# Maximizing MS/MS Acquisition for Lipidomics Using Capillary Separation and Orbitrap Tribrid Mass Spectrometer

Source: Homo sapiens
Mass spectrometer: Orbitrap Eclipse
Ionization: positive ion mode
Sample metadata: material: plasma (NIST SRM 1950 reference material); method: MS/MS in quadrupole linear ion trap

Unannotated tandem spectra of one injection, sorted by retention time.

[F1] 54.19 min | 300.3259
(42.9301 12)
(56.9680 100)
(68.9760 13)
(71.0070 39)
(83.0580 43)
(84.8900 17)
(86.0750 18)
(88.0091 28)
(97.0810 24)
(114.0240 16)
(123.0711 15)
(133.0651 23)
(135.1771 17)
(139.0360 16)
(215.8961 13)
(227.0401 12)
(239.9640 24)
(281.9871 35)

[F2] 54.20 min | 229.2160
(55.0051 13)
(57.0161 5)
(66.9610 3)
(69.0370 21)
(73.0500 4)
(83.0260 7)
(88.0850 9)
(94.9930 10)
(97.0010 4)
(100.0831 100)
(104.9421 4)
(107.9880 4)
(109.1190 6)
(114.0000 13)
(115.0770 11)
(142.0830 3)
(150.9400 8)
(158.9381 3)

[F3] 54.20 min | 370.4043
(56.9720 13)
(71.0450 10)
(81.1030 12)
(109.0940 12)
(135.0490 12)
(147.1270 13)
(147.9880 8)
(149.0650 46)
(149.9910 24)
(161.0410 17)
(167.0330 38)
(168.0760 18)
(175.0960 8)
(244.2280 8)
(282.0860 10)
(299.0051 19)
(300.0381 50)
(356.7080 100)

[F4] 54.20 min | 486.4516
(58.9590 24)
(59.9850 100)
(60.9600 17)
(62.0471 8)
(83.0051 14)
(89.1160 12)
(197.0191 9)
(201.1930 10)
(240.2100 8)
(247.2171 15)
(332.8161 7)
(346.3430 45)
(353.0520 9)
(359.6671 22)
(427.1950 7)
(451.2570 11)
(469.8570 8)
(470.2880 10)

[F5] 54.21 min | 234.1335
(55.0320 15)
(56.9160 10)
(70.9651 11)
(82.9580 21)
(88.9941 11)
(94.9870 9)
(99.1000 9)
(101.1160 7)
(111.0500 55)
(122.0890 7)
(128.9751 10)
(147.0511 18)
(154.9780 69)
(173.0661 92)
(177.7960 11)
(199.1990 7)
(205.9991 7)
(217.0290 100)

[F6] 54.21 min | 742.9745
(183.9631 11)
(383.7130 11)
(398.7060 19)
(410.7581 13)
(426.9080 11)
(453.7610 50)
(482.9010 11)
(483.3900 17)
(495.8790 61)
(510.8900 98)
(524.9700 10)
(537.6810 49)
(538.0060 66)
(570.4421 10)
(576.8560 12)
(619.8600 100)
(649.1410 11)
(700.8301 13)

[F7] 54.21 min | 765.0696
(88.0740 52)
(102.0871 100)
(103.0950 19)
(356.8980 4)
(427.0480 4)
(489.0891 5)
(497.9890 6)
(508.1041 7)
(508.8871 6)
(525.2430 3)
(540.0560 7)
(567.7580 4)
(577.2681 4)
(578.6771 7)
(620.8350 5)
(621.8180 19)
(624.0840 4)
(716.0261 7)

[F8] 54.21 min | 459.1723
(72.9580 30)
(90.8760 38)
(102.0691 31)
(148.9880 73)
(150.0220 28)
(159.0260 24)
(167.0441 53)
(221.1540 50)
(222.1190 42)
(225.0040 73)
(226.0661 100)
(239.1320 82)
(239.9861 56)
(282.1761 34)
(295.9590 19)
(299.1140 79)
(299.9980 79)
(383.1530 28)

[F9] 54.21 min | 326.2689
(56.9830 11)
(58.9650 40)
(71.0230 10)
(85.0471 5)
(88.0000 14)
(89.1030 9)
(94.9520 6)
(102.0871 4)
(108.9680 4)
(117.1270 7)
(121.0421 12)
(165.2010 3)
(175.0601 4)
(183.1560 9)
(187.9611 5)
(242.0100 100)
(284.1380 5)
(309.2840 5)

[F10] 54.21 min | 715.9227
(356.7761 29)
(384.6890 55)
(398.7440 16)
(399.7810 26)
(426.0211 27)
(427.0201 21)
(441.7890 17)
(468.8140 88)
(483.9210 38)
(510.9231 100)
(514.7740 51)
(521.9770 13)
(542.9320 58)
(550.9300 15)
(563.9901 21)
(564.9051 14)
(578.9440 62)
(606.0360 44)

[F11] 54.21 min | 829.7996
(95.0461 10)
(99.0320 10)
(125.1170 7)
(184.0420 96)
(334.9170 9)
(383.1860 6)
(384.7001 11)
(455.3500 9)
(511.4770 7)
(523.5180 48)
(523.8920 18)
(530.7950 7)
(538.8000 14)
(570.5471 100)
(570.9340 10)
(571.2750 12)
(646.5700 16)
(715.5970 11)

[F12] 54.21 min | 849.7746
(83.0901 11)
(86.1031 18)
(111.0671 15)
(164.0261 11)
(252.9410 15)
(353.1541 10)
(521.3090 21)
(549.4391 35)
(550.5830 59)
(551.6540 12)
(552.4310 25)
(561.5970 13)
(575.6281 25)
(576.6570 100)
(577.2390 15)
(578.5980 37)
(603.5340 12)
(779.9310 12)

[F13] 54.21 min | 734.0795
(74.0160 71)
(88.0990 33)
(183.9710 100)
(396.6700 24)
(425.7340 27)
(426.9400 29)
(432.3200 20)
(465.7050 26)
(468.9831 19)
(508.8940 22)
(510.7891 43)
(522.7601 18)
(537.0240 16)
(545.2600 17)
(549.9190 67)
(556.5630 27)
(618.6750 20)
(619.0400 20)

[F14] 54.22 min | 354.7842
(72.9971 51)
(74.9880 4)
(91.0620 55)
(268.9480 12)
(285.0171 100)
(302.8900 4)

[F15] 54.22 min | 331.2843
(54.9550 9)
(56.9870 13)
(69.0770 6)
(71.0061 10)
(73.0680 7)
(91.0430 14)
(95.0140 7)
(97.0640 5)
(99.0051 100)
(117.0431 8)
(148.9701 7)
(176.9530 6)
(186.9910 4)
(223.0051 4)
(229.0150 13)
(271.1350 12)
(313.3090 7)
(331.2810 31)

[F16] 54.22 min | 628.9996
(224.1680 13)
(227.9141 10)
(302.0141 11)
(354.7610 100)
(369.8421 37)
(370.7090 17)
(396.7680 76)
(411.8560 30)
(421.7650 9)
(422.9071 8)
(438.4850 23)
(438.9860 39)
(450.5040 8)
(453.7410 15)
(454.1730 12)
(480.8020 19)
(549.0550 11)
(611.1281 11)

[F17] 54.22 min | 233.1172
(56.9580 48)
(59.0160 18)
(83.0491 12)
(95.0560 19)
(105.0711 8)
(121.1250 20)
(131.0070 8)
(134.9811 10)
(144.9300 13)
(149.0520 10)
(159.0430 20)
(162.9800 13)
(173.0750 8)
(176.9280 29)
(187.0190 7)
(191.2061 8)
(215.2360 9)
(233.1140 100)

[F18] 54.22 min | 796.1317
(102.0930 100)
(103.0800 13)
(183.9330 6)
(246.0881 4)
(431.8410 5)
(485.7490 5)
(514.0411 4)
(521.0311 8)
(527.9020 7)
(528.8000 10)
(548.6340 4)
(554.9351 6)
(559.0411 4)
(585.8170 4)
(635.6251 4)
(655.9260 4)
(739.1071 9)
(755.1740 5)

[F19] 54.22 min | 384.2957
(56.9861 55)
(58.9571 100)
(71.0250 15)
(73.9790 14)
(84.9990 17)
(94.9470 13)
(97.0361 16)
(109.1040 16)
(116.9660 43)
(143.0520 15)
(175.0831 13)
(198.0091 12)
(324.0781 20)
(328.0550 17)
(338.2891 17)
(356.7010 74)
(357.1540 22)
(367.2510 17)

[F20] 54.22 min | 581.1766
(197.0211 30)
(198.1320 14)
(341.1521 13)
(354.1421 32)
(369.1711 11)
(381.9130 71)
(397.0270 18)
(409.9430 10)
(411.1360 21)
(411.9130 25)
(412.4040 10)
(423.8830 100)
(465.9540 62)
(507.7640 35)
(508.1400 20)
(522.1771 11)
(550.0720 39)
(564.2490 10)

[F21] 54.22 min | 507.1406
(88.1011 83)
(103.9670 14)
(123.1151 100)
(123.9880 19)
(303.2251 15)
(353.6860 38)
(354.0130 62)
(379.7621 14)
(381.9980 89)
(394.1861 15)
(395.6591 24)
(412.0890 26)
(423.8070 91)
(424.3241 20)
(428.1200 15)
(461.5440 15)
(465.8260 43)
(498.0440 18)

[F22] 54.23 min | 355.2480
(56.9620 20)
(72.9811 65)
(74.9680 5)
(91.0220 65)
(133.1180 3)
(149.0980 6)
(165.0760 7)
(175.0760 3)
(193.2001 3)
(248.9700 6)
(249.3011 10)
(267.1051 11)
(268.9920 18)
(276.9030 4)
(277.2901 3)
(284.9810 100)
(337.1070 3)
(339.0441 3)

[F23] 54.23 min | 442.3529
(58.9840 12)
(60.0600 17)
(74.1031 7)
(88.0741 100)
(99.0620 24)
(100.0620 16)
(102.1020 16)
(103.0360 7)
(175.0181 4)
(353.0240 8)
(372.9120 6)

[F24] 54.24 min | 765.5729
(86.0990 10)
(102.1420 36)
(103.0581 12)
(142.0740 5)
(155.1410 4)
(184.0230 100)
(341.0690 3)
(357.1701 3)
(435.4270 5)
(468.9310 3)
(495.3990 4)
(521.5450 5)
(625.5540 7)
(679.5310 16)
(731.8810 3)

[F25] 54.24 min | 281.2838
(54.9480 33)
(57.0501 79)
(69.0120 29)
(72.9641 61)
(81.0410 31)
(83.0540 29)
(89.0271 36)
(91.0710 94)
(95.0571 58)
(97.0870 43)
(109.0891 35)
(123.0720 28)
(149.0050 37)
(150.0280 34)
(150.8420 66)
(239.1150 38)
(265.1070 51)
(267.0161 100)

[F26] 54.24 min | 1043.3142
(356.0001 16)
(356.6540 25)
(384.8101 47)
(385.1600 19)
(399.6581 20)
(400.8920 21)
(426.7891 34)
(427.2550 18)
(441.6630 25)
(468.9380 77)
(483.8291 30)
(510.8600 40)
(525.8190 38)
(552.0650 19)
(552.6810 16)
(552.9900 100)
(584.8870 23)
(620.8141 19)

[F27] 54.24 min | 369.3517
(54.9711 6)
(57.0191 15)
(71.1011 21)
(73.0340 31)
(91.0281 34)
(101.0611 46)
(111.0061 76)
(129.0701 100)
(147.0450 44)
(149.0270 9)
(151.0200 5)
(167.0201 8)
(268.8790 8)
(285.0081 49)
(299.0100 5)
(301.0640 10)
(355.0301 20)
(357.7580 28)

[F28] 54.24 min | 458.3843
(56.9100 8)
(74.0310 18)
(88.0611 100)
(102.1100 33)
(120.9941 11)
(127.0800 59)
(181.0420 21)
(185.0570 23)
(199.1811 12)
(203.0641 40)
(207.0000 7)
(285.0830 10)
(308.2850 40)
(356.7681 10)
(358.9611 13)
(386.4250 8)
(396.2391 9)
(440.4351 18)

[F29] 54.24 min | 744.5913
(85.9520 5)
(184.0970 100)
(185.0060 4)
(355.0840 6)
(400.7400 4)
(413.9100 4)
(428.9621 5)
(443.2230 4)
(455.7791 6)
(469.9481 5)
(470.8850 5)
(485.0080 4)
(512.8430 9)
(539.9260 17)
(579.6860 4)
(603.6250 46)
(622.1430 9)
(694.1900 4)

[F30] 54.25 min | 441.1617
(56.9261 5)
(59.0450 5)
(99.0320 100)
(111.1451 3)
(149.0700 3)
(203.1920 3)
(352.1841 35)
(356.9680 22)
(371.0610 7)
(381.3050 6)
(423.0901 3)

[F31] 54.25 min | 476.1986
(142.0740 100)
(149.0330 84)
(167.0830 48)
(221.9780 38)
(223.0491 48)
(225.1490 45)
(225.8150 40)
(226.8900 66)
(227.8951 37)
(239.1350 50)
(240.1100 95)
(241.0591 75)
(298.3570 40)
(300.0311 71)
(301.0150 38)
(302.0610 98)
(371.1960 48)
(372.2001 64)

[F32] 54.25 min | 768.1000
(84.0780 12)
(102.1141 75)
(184.0121 40)
(195.0660 13)
(249.1780 12)
(341.2101 29)
(384.6790 19)
(398.7271 12)
(468.8911 26)
(507.0591 13)
(510.9330 52)
(525.9280 22)
(552.8770 100)
(569.2480 19)
(584.9660 64)
(587.7460 14)
(589.2231 13)
(624.9980 13)

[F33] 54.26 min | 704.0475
(73.9200 19)
(184.0560 19)
(296.8550 25)
(354.9460 14)
(384.7471 37)
(385.1810 20)
(426.7910 36)
(468.9831 36)
(482.1021 15)
(508.5050 13)
(510.8160 89)
(526.0381 43)
(538.1260 22)
(541.6670 14)
(552.9110 100)
(584.8120 21)
(612.4070 16)
(621.2170 24)

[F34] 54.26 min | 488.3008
(56.9541 7)
(59.9851 20)
(74.0900 100)
(88.0750 10)
(102.0461 25)
(109.9390 4)
(119.0671 18)
(127.0690 12)
(264.3070 4)
(306.8340 3)
(314.2040 5)
(327.2890 31)
(331.1601 4)
(338.8020 6)
(339.8180 3)
(415.2401 8)
(428.2310 4)
(439.1561 4)

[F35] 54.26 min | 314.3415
(54.9530 83)
(57.0160 5)
(79.0280 4)
(81.0530 45)
(91.0021 73)
(91.9980 44)
(99.0630 12)
(148.9530 28)
(149.9310 22)
(153.0410 5)
(225.0820 100)

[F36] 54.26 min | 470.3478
(58.9741 7)
(88.0950 100)
(89.0871 8)
(100.0990 12)
(102.1420 31)
(123.1330 5)
(142.0010 4)
(147.0370 5)
(190.0540 5)
(238.2350 6)
(265.9940 5)
(358.6500 9)
(358.9670 5)
(398.8520 4)
(400.8070 8)
(411.4580 5)
(428.8820 6)
(452.0361 5)

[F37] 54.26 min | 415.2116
(73.0780 21)
(74.0190 29)
(88.1160 23)
(91.0250 25)
(102.0870 47)
(111.0740 10)
(119.0551 100)
(120.0970 70)
(129.1160 21)
(152.1160 10)
(184.1480 11)
(193.2000 10)
(233.1320 11)
(255.1721 13)
(335.1251 10)
(344.8581 18)
(345.9390 56)
(373.8940 13)

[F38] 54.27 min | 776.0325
(102.0930 28)
(384.6620 53)
(385.0460 25)
(400.7810 24)
(426.8540 74)
(441.7610 53)
(468.7920 34)
(469.0970 26)
(483.7560 30)
(510.9830 100)
(514.9030 66)
(516.1500 27)
(526.9731 41)
(542.8940 74)
(553.0870 30)
(578.9241 73)
(606.0400 68)
(716.0590 85)

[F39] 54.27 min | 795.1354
(123.0130 24)
(184.1390 38)
(368.6831 18)
(384.7030 36)
(425.7130 17)
(467.8870 44)
(509.8881 46)
(524.8990 54)
(526.1170 37)
(550.9991 28)
(551.8311 100)
(552.7410 26)
(553.0560 26)
(555.8671 18)
(583.9680 72)
(584.8810 16)
(651.9740 19)
(777.1080 34)

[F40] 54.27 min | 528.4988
(84.9311 4)
(102.0881 100)
(103.1090 28)
(184.0771 25)
(511.4131 4)

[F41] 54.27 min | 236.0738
(54.9360 10)
(57.0590 82)
(58.0520 24)
(77.0790 9)
(88.9680 9)
(95.0380 35)
(102.0770 35)
(105.0460 12)
(106.9591 12)
(122.9881 8)
(135.0461 8)
(140.9570 32)
(158.9871 11)
(176.0700 18)
(179.1210 28)
(180.0570 89)
(218.2331 11)
(219.0690 100)

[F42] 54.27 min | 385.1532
(73.0151 30)
(74.0160 13)
(91.0560 15)
(148.9651 15)
(221.0170 15)
(223.1200 22)
(225.0300 54)
(225.9830 26)
(226.9980 100)
(228.9871 19)
(238.9940 18)
(240.1520 13)
(241.0231 34)
(297.2340 13)
(299.1341 19)
(300.8550 11)
(301.1630 22)
(358.7801 68)

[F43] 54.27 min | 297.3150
(57.0410 56)
(68.9911 16)
(71.0670 13)
(73.0350 26)
(74.9721 7)
(81.0171 36)
(85.0720 22)
(91.0751 17)
(93.0271 18)
(95.0530 7)
(97.0400 15)
(111.0950 10)
(225.1210 48)
(225.9861 21)
(226.9711 100)
(228.9361 22)
(281.0150 8)
(282.9761 21)

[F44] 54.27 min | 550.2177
(222.1131 4)
(223.0170 4)
(239.0741 5)
(240.0970 4)
(241.0921 5)
(356.6580 30)
(372.1450 5)
(384.1620 4)
(384.8110 100)
(426.7480 62)
(468.8751 45)
(510.9160 19)

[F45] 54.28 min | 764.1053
(88.0420 24)
(102.1410 100)
(103.0880 5)
(384.7170 3)
(426.7241 4)
(481.7220 3)
(510.8130 3)
(538.7880 4)
(584.8840 4)
(619.9081 3)
(620.8160 13)

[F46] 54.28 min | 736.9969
(73.9880 36)
(88.1061 28)
(103.1390 23)
(356.8760 26)
(384.7060 48)
(399.7531 34)
(426.8521 52)
(468.7890 76)
(483.8340 41)
(510.6580 32)
(511.0870 34)
(525.9741 41)
(552.8270 100)
(553.1531 65)
(553.8110 18)
(557.8510 24)
(584.9410 47)
(658.9380 37)

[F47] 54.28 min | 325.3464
(56.9470 100)
(68.9670 70)
(71.0810 48)
(73.9450 22)
(83.0530 66)
(85.0570 67)
(87.9610 30)
(95.0861 39)
(97.0450 54)
(111.0560 43)
(123.0331 18)
(124.9290 14)
(142.9920 19)
(180.9101 16)
(203.2411 16)
(255.2270 24)
(265.1360 55)
(289.2860 17)

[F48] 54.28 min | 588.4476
(88.1130 100)
(102.0820 11)
(142.1450 4)
(143.1410 3)
(149.1941 7)
(275.1900 4)
(343.3581 3)
(357.1740 3)
(373.2070 6)
(404.9520 4)
(440.5020 3)
(441.0780 3)
(553.4150 14)
(556.9670 6)
(570.2980 10)
(573.6201 7)

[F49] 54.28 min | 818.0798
(184.1151 36)
(356.7990 25)
(371.7341 18)
(384.7331 54)
(426.7930 54)
(441.8010 21)
(442.9530 21)
(468.9471 30)
(484.9720 27)
(495.8891 36)
(497.5880 17)
(510.7730 40)
(525.5140 16)
(525.9720 18)
(535.3361 17)
(537.9481 17)
(552.9820 100)
(757.9930 20)

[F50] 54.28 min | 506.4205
(88.1050 100)
(89.0981 18)
(97.0310 3)
(102.0210 13)
(107.0130 8)
(116.0100 4)
(122.9300 87)
(149.0051 6)
(232.9470 6)
(267.9451 4)
(275.0941 5)
(411.0310 12)
(411.4781 6)
(423.8210 5)
(425.6600 5)
(465.2750 6)
(478.8210 5)
(489.2050 6)

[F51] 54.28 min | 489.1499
(73.0070 11)
(73.9910 50)
(102.0570 67)
(105.0080 100)
(122.9620 48)
(128.1060 12)
(145.0901 20)
(148.9891 16)
(255.1011 12)
(358.6840 15)
(383.7340 21)
(393.1060 13)
(400.8751 48)
(404.3090 13)
(411.0430 22)
(418.8920 22)
(419.2810 23)
(429.0070 20)

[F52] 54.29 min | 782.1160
(86.0661 5)
(184.0830 100)
(426.7081 7)
(468.8271 12)
(510.8311 11)
(525.7000 4)
(526.0500 8)
(552.9360 27)
(585.0530 14)
(599.7021 3)

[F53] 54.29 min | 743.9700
(355.2411 13)
(356.9040 10)
(400.0141 13)
(412.9761 13)
(427.6710 22)
(441.8210 10)
(454.9170 46)
(469.7290 29)
(483.8060 16)
(496.8860 57)
(511.8770 79)
(525.7850 22)
(538.9340 100)
(554.8680 14)
(578.9820 13)
(620.4420 16)
(620.8530 87)
(621.3780 14)

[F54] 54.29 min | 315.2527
(57.0261 52)
(68.9191 16)
(70.9870 32)
(91.0400 73)
(92.0291 58)
(93.1050 24)
(97.0400 27)
(111.0761 19)
(139.0590 100)
(148.9921 68)
(150.0170 23)
(150.9370 29)
(159.0631 17)
(185.1131 33)
(203.1261 78)
(225.0500 23)
(226.1331 39)
(227.0980 21)

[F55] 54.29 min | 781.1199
(88.1180 100)
(89.1140 8)
(147.0680 6)
(184.0341 7)
(383.6860 7)
(425.8270 5)
(440.6690 6)
(467.9370 4)
(509.2350 5)
(509.8741 15)
(524.9750 14)
(541.8480 9)
(551.9870 72)
(556.8970 9)
(583.9730 37)
(597.5610 4)
(598.5430 5)
(651.8700 6)

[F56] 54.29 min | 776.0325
(88.0340 53)
(102.0630 65)
(380.7420 28)
(386.7640 32)
(427.6810 30)
(428.9171 29)
(443.9440 22)
(469.8210 22)
(471.0320 58)
(512.8730 100)
(516.7061 77)
(526.0090 22)
(544.8180 46)
(549.1741 21)
(580.9210 73)
(593.8980 29)
(607.9620 65)
(717.8591 67)

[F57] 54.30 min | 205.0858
(55.0561 24)
(86.0070 29)
(88.0020 46)
(119.0830 24)
(122.0271 37)
(124.0511 29)
(133.0110 74)
(136.0871 25)
(144.9980 19)
(145.9070 22)
(148.9850 68)
(150.0480 100)
(159.9450 45)
(163.9941 22)
(164.9380 26)
(178.0700 68)
(188.1201 64)
(190.9501 31)

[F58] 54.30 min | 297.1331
(54.9450 32)
(56.9390 30)
(71.0090 8)
(72.9680 23)
(81.0520 18)
(83.0780 7)
(91.1030 28)
(92.9920 7)
(95.1120 7)
(97.0630 9)
(111.0781 7)
(121.1561 7)
(225.0260 38)
(226.0491 10)
(227.0121 100)
(228.9381 11)
(281.1130 13)
(282.9041 14)

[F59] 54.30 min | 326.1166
(57.0260 12)
(71.0020 6)
(84.8961 3)
(88.0580 6)
(89.1020 4)
(102.0190 3)
(116.9800 4)
(121.0651 9)
(183.0920 5)
(242.0130 100)
(281.2851 3)
(284.0471 9)

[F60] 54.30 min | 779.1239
(88.1080 100)
(103.0350 28)
(381.7870 24)
(386.7070 20)
(387.9430 19)
(429.8420 38)
(465.9451 19)
(471.7801 20)
(482.9580 28)
(486.8920 30)
(516.7090 25)
(544.8680 34)
(545.8701 31)
(548.8580 30)
(549.9951 66)
(554.6551 34)
(582.0021 53)
(718.9921 19)

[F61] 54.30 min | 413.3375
(57.0320 81)
(59.0620 66)
(71.0110 64)
(74.0770 73)
(83.1110 56)
(85.0000 59)
(87.0240 43)
(88.1020 36)
(101.0061 47)
(129.1310 74)
(189.1971 47)
(203.0991 66)
(249.2270 59)
(267.1631 100)
(276.9691 41)
(293.3140 48)
(295.2610 93)
(353.2961 52)

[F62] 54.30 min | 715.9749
(121.0100 28)
(382.7401 27)
(383.6581 87)
(398.9150 21)
(424.7561 23)
(425.7680 100)
(440.9011 23)
(467.7490 72)
(482.9160 27)
(509.9060 86)
(513.7770 45)
(542.0910 22)
(548.8130 30)
(550.8510 19)
(577.7971 29)
(578.1370 29)
(590.8821 32)
(604.9120 30)

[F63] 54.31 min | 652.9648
(357.9270 8)
(385.6620 23)
(386.0800 7)
(400.4320 7)
(400.7930 8)
(401.7331 9)
(428.0540 11)
(443.7210 7)
(469.7761 42)
(483.8030 9)
(484.8490 11)
(510.8390 7)
(511.7620 26)
(512.1740 26)
(525.9660 7)
(527.0020 45)
(554.0101 100)
(586.0441 27)

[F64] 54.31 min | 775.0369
(315.2711 45)
(355.6910 20)
(425.9630 46)
(440.8420 33)
(467.9571 76)
(481.9541 20)
(482.8350 37)
(483.1480 20)
(509.9080 100)
(513.8200 46)
(514.7490 20)
(524.9540 22)
(525.8630 25)
(541.9980 57)
(551.8870 22)
(577.8981 66)
(605.0361 44)
(714.9811 76)

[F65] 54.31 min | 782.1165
(86.0060 3)
(88.0471 22)
(124.9180 3)
(184.0661 100)
(184.9100 4)
(386.7111 4)
(485.9151 5)
(513.1190 5)
(527.9060 7)
(554.9351 18)
(586.8120 7)
(587.1460 3)

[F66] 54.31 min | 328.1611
(56.9140 11)
(70.9420 3)
(72.9801 10)
(85.0550 4)
(91.0420 9)
(98.9880 12)
(102.1000 11)
(221.0630 65)
(223.1021 4)
(224.9300 34)
(227.0280 10)
(233.9920 4)
(239.0280 100)
(239.7791 3)
(244.1151 5)
(252.0770 4)
(267.9901 4)

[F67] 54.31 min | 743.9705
(413.0560 20)
(413.7050 39)
(428.0481 25)
(442.7451 19)
(454.7861 21)
(455.7090 57)
(456.2740 21)
(469.7900 26)
(470.9610 49)
(496.7050 20)
(497.7950 64)
(511.9191 37)
(512.8950 88)
(526.7361 21)
(538.8521 46)
(539.9581 100)
(621.1360 22)
(621.9041 72)

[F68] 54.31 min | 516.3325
(74.0070 4)
(84.8800 4)
(102.0841 100)
(355.3310 8)
(415.1110 3)

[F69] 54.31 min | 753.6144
(88.0610 3)
(184.0441 100)
(185.0110 40)
(186.0950 12)
(570.2770 3)

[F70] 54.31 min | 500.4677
(74.0521 100)
(75.0630 22)
(159.1750 4)
(204.1431 4)
(285.0110 5)
(386.7300 4)
(402.4151 4)
(439.1820 3)
(441.4660 3)

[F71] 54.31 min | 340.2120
(57.0090 100)
(58.9881 22)
(69.0960 31)
(73.0820 25)
(88.1001 25)
(97.1220 22)
(121.0190 33)
(123.0930 23)
(148.9720 30)
(165.0410 24)
(182.0291 21)
(210.1251 25)
(227.1521 28)
(231.2170 26)
(249.1850 46)
(277.3000 23)
(322.1131 25)
(326.2220 29)

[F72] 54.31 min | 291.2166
(56.8961 62)
(58.9590 20)
(69.0990 9)
(80.9531 10)
(83.0860 9)
(97.1151 8)
(99.0831 12)
(105.1340 18)
(121.0451 100)
(123.0610 24)
(133.0321 8)
(137.1680 13)
(149.1830 10)
(157.0040 9)
(175.1631 7)
(197.0430 40)
(231.1901 13)
(248.9461 7)

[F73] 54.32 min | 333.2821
(56.9531 48)
(71.0210 33)
(81.0630 32)
(95.0451 29)
(97.0880 41)
(98.8560 29)
(119.0611 39)
(123.1180 24)
(133.1400 40)
(146.8750 32)
(149.0140 100)
(149.9200 27)
(151.0250 29)
(197.0080 96)
(231.0220 39)
(291.2110 31)
(315.1300 26)
(318.2070 23)

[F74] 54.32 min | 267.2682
(56.9781 100)
(66.9581 18)
(69.0640 17)
(70.9240 18)
(80.9020 17)
(85.0861 13)
(95.0490 35)
(97.0360 32)
(98.9550 27)
(109.1110 28)
(121.1000 16)
(123.0540 21)
(135.1330 14)
(147.0010 14)
(149.1310 20)
(151.0780 29)
(161.0671 14)
(165.0020 25)
